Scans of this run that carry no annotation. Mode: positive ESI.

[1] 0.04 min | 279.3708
strong (>30%): 149.1275 205.0752 219.1436
medium (5-30%): 201.0962
weak (<5%): 223.2044 191.0438 153.1796 261.3132 204.0428 163.1483 236.1796 173.0236 165.0545 191.1986

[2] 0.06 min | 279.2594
strong (>30%): 149.1275 219.0832 205.1348
medium (5-30%): 223.0986 201.1047
weak (<5%): 207.2105 218.7730 133.1481 243.1478 163.1797

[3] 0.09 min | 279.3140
strong (>30%): 149.1243 219.1280 205.0755
medium (5-30%): 201.0994 205.2586
weak (<5%): 191.1680 261.2409 179.1171 203.8363 215.1792 163.0537

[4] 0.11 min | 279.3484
strong (>30%): 149.1214 205.1356 219.0991
medium (5-30%): 201.1587
weak (<5%): 187.1690 223.1659 167.2105 261.2421 191.1168 243.3042

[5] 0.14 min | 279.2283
strong (>30%): 149.1319 219.1391 205.1414
medium (5-30%): 201.1575
weak (<5%): 243.1216 261.1281 223.0849 171.1477

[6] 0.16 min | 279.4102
strong (>30%): 149.1134 219.1116 205.1299
medium (5-30%): 223.2713 201.0279
weak (<5%): 150.0544 243.3044 202.0234 190.9294 167.2104 144.9916 187.1482

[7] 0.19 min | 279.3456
strong (>30%): 149.1223 219.1152 205.1588
medium (5-30%): 201.1427
weak (<5%): 223.1430 237.1515 273.8669

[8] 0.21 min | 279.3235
strong (>30%): 149.1059 219.1225 205.1655
medium (5-30%): 201.1457
weak (<5%): 237.2081 223.1650 145.0857 243.2418 260.9296 215.2732 247.3049

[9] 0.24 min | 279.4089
strong (>30%): 149.1091 219.1463 205.1222
medium (5-30%): 201.1388
weak (<5%): 223.1724 256.0546 243.1796 157.1484 191.0686

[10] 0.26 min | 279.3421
strong (>30%): 149.1447 219.1017 205.0531
medium (5-30%): 205.2637 201.1406
weak (<5%): 144.8986 199.1482 263.0543 223.0948 261.3053

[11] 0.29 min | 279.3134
strong (>30%): 149.1258 219.1235 205.0538
medium (5-30%): 205.2359 201.1568 167.0916
weak (<5%): 261.2026 223.1122 191.2137 141.1167 159.1171 250.2415

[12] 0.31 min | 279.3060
strong (>30%): 149.1268 205.1419 219.1096
medium (5-30%): 201.1199 223.1402
weak (<5%): 204.2091 243.0858 191.1479 261.0541

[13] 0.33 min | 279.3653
strong (>30%): 149.1190 219.1420 205.1272
medium (5-30%): 201.0715 223.2457
weak (<5%): 221.1167 167.1170 243.2420 247.2108

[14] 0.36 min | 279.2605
strong (>30%): 149.1380 219.1310 205.0553
medium (5-30%): 223.1955 201.1134
weak (<5%): 261.1773 191.1843 215.1441 222.8047 243.3044 237.9918

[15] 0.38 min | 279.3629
strong (>30%): 219.1254 149.0886 205.1691
weak (<5%): 191.1818 201.1861 223.1138 177.1483 150.9009 190.2414 221.0846 187.1791

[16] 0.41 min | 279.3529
strong (>30%): 149.0808 219.0948 205.1039
medium (5-30%): 201.0732 223.1527
weak (<5%): 191.2012 243.1795 129.1169 267.9290 202.0857 220.2419 203.1161 195.2416

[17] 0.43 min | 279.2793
strong (>30%): 149.0844 219.1502 205.1280
medium (5-30%): 201.1073 191.0759 223.1835
weak (<5%): 167.0933 189.9918 250.1792 204.1796 173.1782

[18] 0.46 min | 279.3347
strong (>30%): 149.1082 205.0496 219.1488
medium (5-30%): 201.0926
weak (<5%): 237.9294 261.1806 223.1561 233.2764 187.9916

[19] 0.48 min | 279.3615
strong (>30%): 149.1269 219.1437 205.0899
medium (5-30%): 201.2100
weak (<5%): 191.1085 243.2045 153.8359 204.1793 115.1481 150.0515 220.1857

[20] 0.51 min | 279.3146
strong (>30%): 149.1144 205.1345 219.1068
medium (5-30%): 201.1105
weak (<5%): 261.0945 274.0545 222.1484 221.2109

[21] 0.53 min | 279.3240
strong (>30%): 149.1250 219.1286 205.0992
medium (5-30%): 201.1191 223.1501 260.1497
weak (<5%): 167.1792 261.1796 215.2106 191.1479 255.9914

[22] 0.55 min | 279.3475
strong (>30%): 149.1318 219.1580
medium (5-30%): 205.1036 201.1379
weak (<5%): 238.0231 167.0475 261.3114 261.0552 171.0538 217.2418

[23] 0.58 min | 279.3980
strong (>30%): 149.1081 205.0949 219.1308
medium (5-30%): 223.1304
weak (<5%): 167.1480 201.0818 261.0861 225.2420 204.2103 206.0547 161.1172

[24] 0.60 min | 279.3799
strong (>30%): 149.1224 219.0907
medium (5-30%): 205.1302 223.1908 201.0680
weak (<5%): 261.3184 263.1484 190.8356 238.0234 204.0849 192.2442

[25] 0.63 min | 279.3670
strong (>30%): 149.1403 219.1173 205.1288
medium (5-30%): 201.1100
weak (<5%): 191.1126 223.1229 261.1364 173.1795 203.8041 220.0233

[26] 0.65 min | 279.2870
strong (>30%): 149.1313 219.1434 205.1238
medium (5-30%): 201.1211 167.1032
weak (<5%): 190.8038

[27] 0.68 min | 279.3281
strong (>30%): 149.1341 219.1392 205.1372
medium (5-30%): 201.1223 191.1519
weak (<5%): 261.2271 223.1768 189.1355 172.9920 167.1488

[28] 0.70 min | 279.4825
strong (>30%): 149.1029 205.1398 219.1176
medium (5-30%): 201.1647 223.0714
weak (<5%): 168.0858 167.0756 220.1403 255.1182 204.0823

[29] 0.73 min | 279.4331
strong (>30%): 149.1451 219.1135 205.1248
medium (5-30%): 191.1444 201.1256
weak (<5%): 223.1220 167.0946 243.1170

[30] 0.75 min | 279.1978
strong (>30%): 149.1438 219.1521 205.1390
medium (5-30%): 201.1132 223.2732
weak (<5%): 217.1796 204.1483

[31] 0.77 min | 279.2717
strong (>30%): 149.1208 219.1421 205.1420
medium (5-30%): 261.2270 266.2026 201.1497
weak (<5%): 167.0832 204.0789 208.9009 165.1170 191.0790 233.2108 256.1173 223.2125 260.1895

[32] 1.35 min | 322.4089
strong (>30%): 304.2168 202.1932 184.1762 162.1461 180.1847
medium (5-30%): 286.1878 226.1666 225.8677 186.1484 208.0545 143.1384 238.0084 287.1223
weak (<5%): 144.1143 163.0468 305.1793

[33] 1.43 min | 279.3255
strong (>30%): 149.1368 219.1385
medium (5-30%): 205.1498 223.1179
weak (<5%): 191.0545 261.1819 117.1484 225.2112 109.1482 243.1164 233.2417 222.8044 201.1642

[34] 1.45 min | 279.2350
strong (>30%): 149.1225 205.0833
medium (5-30%): 219.1043 260.1423 201.1225 204.8243
weak (<5%): 261.2624 161.1797 262.1172 200.1170 233.2107 124.0860 167.2101

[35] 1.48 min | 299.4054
strong (>30%): 263.2277 281.2131 245.1876
medium (5-30%): 217.2047 191.1405 181.1467 173.1077 203.1911 221.1840 163.1033 235.1712 249.1589 207.2021 157.1918 201.1115 175.1817 133.1267 167.1110

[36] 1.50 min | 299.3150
strong (>30%): 263.2143 245.1974 281.1757
medium (5-30%): 217.1985 173.0991 191.1370 181.0753 203.2083 209.2188 207.1236 221.2242 151.1823 157.0855 201.2080 185.1670 199.1866 149.1446
weak (<5%): 165.0882

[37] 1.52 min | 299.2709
strong (>30%): 263.1708 245.1950 175.1907
medium (5-30%): 281.1947 181.1931 217.2110 191.0888 203.0838 207.1631 173.1511 121.1566 199.1812 201.1247 282.2032 185.2219 163.1994
weak (<5%): 157.1814 235.1171

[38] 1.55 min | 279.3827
strong (>30%): 149.1211 219.0884 205.1183
medium (5-30%): 201.1217 235.1795 233.1890 173.1459
weak (<5%): 243.2267 261.0546 261.3076 225.1794 223.1898 209.1169 244.0851 263.2719 190.9869

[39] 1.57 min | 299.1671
strong (>30%): 263.1341 281.1920 245.2136 175.1631
medium (5-30%): 217.1988 185.1978 173.1145 201.2117 181.0612 203.2375 246.0857 167.0545 221.1889 121.0862 176.0578 151.0545 244.2111 237.0543

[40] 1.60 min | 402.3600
strong (>30%): 201.2343 366.2322 384.2169 245.1848 348.2031 163.1569
medium (5-30%): 227.2597 173.1735 322.2553 209.0909 219.1740 266.1137 297.1247 155.1917 284.2117 295.1170 203.0760 233.1119

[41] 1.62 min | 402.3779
strong (>30%): 201.1896 384.2430 366.2149 245.1857
medium (5-30%): 163.1786 227.1806 295.1929 183.1472 322.2634 199.2490 348.2233 338.2544 266.1943 168.1856 219.0967 175.1954 165.1664 321.1861

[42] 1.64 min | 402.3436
strong (>30%): 201.2223 245.2208 366.2551 384.2083 163.1912
medium (5-30%): 227.1911 173.1290 219.1754 348.1811 159.1521 313.1618 297.2508 322.2198 183.2034 277.1750 338.1951 209.1117 197.1170

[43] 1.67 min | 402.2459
strong (>30%): 201.2074 366.2171 245.1938 384.2667 163.1655 227.1950
medium (5-30%): 173.1213 145.1657 159.1992 284.1707 322.0835 183.1601 320.1998 217.2020 199.1846 263.1992 348.2119 313.1121

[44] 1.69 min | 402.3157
strong (>30%): 201.1961 245.1877 384.2227 366.1967
medium (5-30%): 227.1886 163.1497 183.2028 173.1440 284.1665 219.1953 141.1431 322.2242 263.1859 330.1902 217.1269 203.2086 147.1629 348.3257

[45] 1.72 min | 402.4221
strong (>30%): 201.1864 366.1814 384.2180 245.2021 227.2255
medium (5-30%): 348.2396 163.0770 219.1563 263.1889 183.1671 199.1891 295.1226 202.1765 304.2260 155.1318 320.3480 322.2197 193.1868

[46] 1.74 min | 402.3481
strong (>30%): 366.2284 201.2151 227.1143 384.2545 163.1740 245.1944 173.1692 183.2038
medium (5-30%): 284.1611 266.2395 279.0883 171.2209 175.1588 295.1242 199.1603 322.3357 202.1793 330.1517

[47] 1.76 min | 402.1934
strong (>30%): 201.2242 384.2161 366.2769 245.2144 163.1668 383.2000
medium (5-30%): 227.1095 181.1327 304.1794 145.1288 367.1292 155.1730 217.1308 243.2108 199.2198 286.1599 348.2004 284.2022

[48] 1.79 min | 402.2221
strong (>30%): 245.1881 384.1888 201.1837 219.1882 183.1907 366.1720 295.1518 383.1721 163.1352
medium (5-30%): 173.2234 263.1875 266.1735 322.1170 227.2775 175.0699 245.2913 284.1171 145.1771

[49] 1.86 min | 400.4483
strong (>30%): 382.1974
medium (5-30%): 311.1421 261.2010 354.2177 295.1882 243.1713 279.1774 364.2669 213.0771
weak (<5%): 383.1361 165.0876 277.1788 336.1326 321.2420 365.1605 356.2421 313.1297 293.1524

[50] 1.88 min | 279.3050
strong (>30%): 149.1154 219.1095 205.0844
medium (5-30%): 201.1261 261.2405 233.1436 246.1489 217.1795
weak (<5%): 173.2104 236.2730 189.0784 179.2103 191.1785 223.2097

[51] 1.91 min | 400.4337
strong (>30%): 382.2115
medium (5-30%): 261.1978 383.1808 311.1760 165.1558 217.1218 213.1331 243.1455 179.1133 295.2087
weak (<5%): 189.1906 279.1329 286.1022 215.1851 303.1340 268.1342 167.0961 354.2406

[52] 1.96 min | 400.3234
strong (>30%): 382.2103
medium (5-30%): 311.1467 354.2169 261.1896 165.1909 295.1624 199.1668 383.1173 364.2354
weak (<5%): 213.1149 279.1732 195.1552 189.1661 277.1487 247.2047 365.0609 243.0992 313.1488

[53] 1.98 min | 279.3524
strong (>30%): 149.1071 219.1182 205.1338
medium (5-30%): 201.1049 233.1591 191.1876
weak (<5%): 243.2057 202.1797 171.1170 256.0195 223.1572 224.9920 263.2418 261.1037 201.8044 261.3296

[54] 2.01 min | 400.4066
strong (>30%): 382.1959
medium (5-30%): 311.1505 213.1603 383.1902 354.2152 261.2670 243.1391 295.1582 306.2629 364.2762
weak (<5%): 189.2289 215.1769 205.1022 336.3233 280.1737 151.1276 279.2133 293.0600

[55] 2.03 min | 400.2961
strong (>30%): 382.2339
medium (5-30%): 261.1955 243.1779 311.1924 336.2373 295.1583 354.2361 313.1479 189.2135 350.2494 165.1866 213.1513 235.2418 286.1229
weak (<5%): 199.1088 277.1119 364.2162 365.1644

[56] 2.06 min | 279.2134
strong (>30%): 149.1278 219.1541 205.1847
medium (5-30%): 201.0862 261.0806
weak (<5%): 223.1250 270.1172 215.2105 233.0931 246.0857 243.1922 247.0231 191.1482 217.2414 161.2114

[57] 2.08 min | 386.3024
strong (>30%): 368.2649 336.2344
medium (5-30%): 318.2197 350.2014 300.1671 297.1544 299.1908 205.2107 249.1917 263.2071 292.2472 231.2139 272.1676 340.2541 369.2111 256.1999 306.2845
weak (<5%): 315.1797

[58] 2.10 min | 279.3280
strong (>30%): 149.1443 219.1449 205.1367
medium (5-30%): 201.1241 261.2132 243.2418
weak (<5%): 235.1175 189.2413 197.0221

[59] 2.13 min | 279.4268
strong (>30%): 149.1276 219.1290 205.1727
medium (5-30%): 261.2261 201.1293
weak (<5%): 243.2429 178.0230 191.1617 233.1948 223.1889 171.2104 225.1484 215.0542 203.0857

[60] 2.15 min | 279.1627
strong (>30%): 149.1098 219.1100 205.1567
medium (5-30%): 261.1762 260.1104 201.1073 218.1486 204.7936
weak (<5%): 221.1034 232.1712 189.2105 206.1171 167.0257 213.8671 223.1736 215.0861 243.1803 171.1516

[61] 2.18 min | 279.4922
strong (>30%): 149.1089 205.1169 219.1456
medium (5-30%): 261.1949 201.1026 243.2316
weak (<5%): 223.1918 167.0206 189.1794 191.2336 161.0298 220.1792 203.0858 233.0854

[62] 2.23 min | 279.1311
strong (>30%): 149.1161 205.1585 219.0999 261.1690
medium (5-30%): 218.1766 201.1520 200.1501 233.1887 145.1860 159.1169 204.8459 223.1695 172.0547 235.1483
weak (<5%): 197.1631 260.1705 191.0037 127.0542

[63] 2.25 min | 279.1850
strong (>30%): 149.1147 219.1159 205.1473 218.2216
medium (5-30%): 261.1971 215.2050 201.1754 260.1511 200.1730 161.1945 233.1548 223.1759 243.2308 159.1386
weak (<5%): 187.1796 199.1401 238.1170 143.0530

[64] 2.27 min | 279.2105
strong (>30%): 149.1210 219.1477 205.0846
medium (5-30%): 243.1759 218.1246 261.1185 200.1740
weak (<5%): 233.2473 215.2196 260.2026 203.1181 171.2141 201.1152 261.2930 137.1796 169.1482 161.2105 167.1789

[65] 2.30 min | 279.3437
strong (>30%): 149.1246 205.1677 219.1252
medium (5-30%): 261.1479 161.1544 201.1089
weak (<5%): 163.1300 173.1794 215.1617 203.1482 155.1796 151.1481 167.0858 193.1482 223.1462 243.1346 217.1797 179.1156

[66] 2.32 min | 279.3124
strong (>30%): 149.1172 205.1091 219.1634
medium (5-30%): 201.1609 261.1769 233.1524 243.1467 218.1566 217.1796 249.2107 235.1894
weak (<5%): 159.1706 152.1168 225.2113 191.1288 167.0229 163.1784 232.1848

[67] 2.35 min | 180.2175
strong (>30%): 105.1959
medium (5-30%): 162.0551 178.2112 152.2108 162.2447
weak (<5%): 138.2409

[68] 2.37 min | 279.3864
strong (>30%): 149.1295 219.1360 205.1590 261.1872
medium (5-30%): 201.0993 243.1837 215.1443 233.1977
weak (<5%): 167.1057 261.9610 176.1482 169.1484 171.1170 262.1959 165.0857 191.1684 187.1169 249.0539

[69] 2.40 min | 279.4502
strong (>30%): 149.1162 219.1248 205.1544
medium (5-30%): 201.1863 261.1388 233.1868
weak (<5%): 173.1479 223.2435 180.2108 215.1797 193.0234 248.2732 199.1170 191.1956 113.1480 163.1666 195.2417 197.1478

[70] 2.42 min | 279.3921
strong (>30%): 205.1711 149.1532 219.0929
medium (5-30%): 261.1489 201.1133 217.2732 243.1177 173.2055 137.1795 212.1795
weak (<5%): 247.2106 233.2016 223.1100 161.1482 218.1480 237.1164 135.1794 197.2421

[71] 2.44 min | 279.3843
strong (>30%): 149.1614 219.1279 205.1530
medium (5-30%): 261.1589 201.1123 243.1172
weak (<5%): 233.1729 262.3047 237.1794 223.1370 173.2029 153.0855 191.0060 163.1004 215.1473 159.1165 206.0853 217.2417

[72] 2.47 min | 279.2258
strong (>30%): 149.1180 219.1241 205.1090
medium (5-30%): 201.0960 243.1950 204.7563 191.1084 200.1472
weak (<5%): 215.1797 232.2418 261.1774 181.1170 211.1170 237.0858 276.9174 204.1479 177.2104 221.1480

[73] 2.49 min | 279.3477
strong (>30%): 149.1018 219.1071 205.1225
medium (5-30%): 223.1407 201.1582 261.1810 228.2734 243.2405
weak (<5%): 191.2029 189.1480 225.0592 247.0219

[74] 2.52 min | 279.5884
strong (>30%): 149.1037 205.1333 219.1277
medium (5-30%): 201.0884 261.1884 160.0233 220.1795 248.2109 150.0234
weak (<5%): 191.1795 167.0356 173.1793 223.1455 221.1482 207.1791 233.1165 209.1479 199.2108

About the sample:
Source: Chlosyne lacinia
This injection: material: feces; extract: methanol:water 7:3; method: positive mode, ion trap
Project: C.lacinia e T. diversifolia
